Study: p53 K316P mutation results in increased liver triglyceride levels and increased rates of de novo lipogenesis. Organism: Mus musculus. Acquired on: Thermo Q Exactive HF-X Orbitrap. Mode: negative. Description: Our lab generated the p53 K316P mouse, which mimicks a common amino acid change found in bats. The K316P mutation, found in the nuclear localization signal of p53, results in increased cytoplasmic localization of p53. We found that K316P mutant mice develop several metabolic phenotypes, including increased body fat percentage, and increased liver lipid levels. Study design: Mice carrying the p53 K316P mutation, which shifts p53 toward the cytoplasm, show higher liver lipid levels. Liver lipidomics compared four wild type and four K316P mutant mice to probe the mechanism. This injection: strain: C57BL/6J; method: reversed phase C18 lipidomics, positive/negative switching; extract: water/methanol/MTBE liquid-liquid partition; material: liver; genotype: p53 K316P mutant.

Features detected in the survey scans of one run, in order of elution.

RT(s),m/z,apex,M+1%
990,760.8015,1.8e5,-
990,864.5436,1.6e5,-
990,573.3320,1.3e5,-
991,1290.1538,9.4e5,87
991,1786.6102,5.0e5,-
991,862.6141,4.7e5,-
991,452.0371,2.0e5,-
991,1280.1232,1.9e5,113
991,1818.1905,1.8e5,-
991,314.9874,1.5e5,-
991,609.5590,1.3e5,-
991,268.9855,9.8e4,-
992,340.2036,2.2e5,-
994,1799.1131,7.6e5,95
994,1265.9818,1.7e5,-
994,373.0108,1.5e5,-
994,862.5214,1.4e5,-
994,1068.1418,1.4e5,-
994,791.5448,1.3e5,-
994,370.9946,1.0e5,-
994,465.0169,9.1e4,-
995,1393.1792,2.0e5,-
995,1819.1968,1.9e5,-
995,332.9980,1.7e5,-
995,1075.0736,1.6e5,-
995,398.9883,1.3e5,-
995,322.9935,1.2e5,-
995,315.0076,1.1e5,-
995,471.0253,1.1e5,-
997,525.0176,2.5e5,-
997,432.9916,1.2e5,-
997,722.6683,1.1e5,-
998,1697.2243,1.9e5,-
998,257.0044,1.4e5,-
998,419.0129,1.0e5,-
999,963.6340,4.4e5,-
1001,810.5313,4.7e5,-
1001,529.3059,1.7e5,-
1001,379.0005,1.5e5,-
1001,531.0267,1.4e5,-
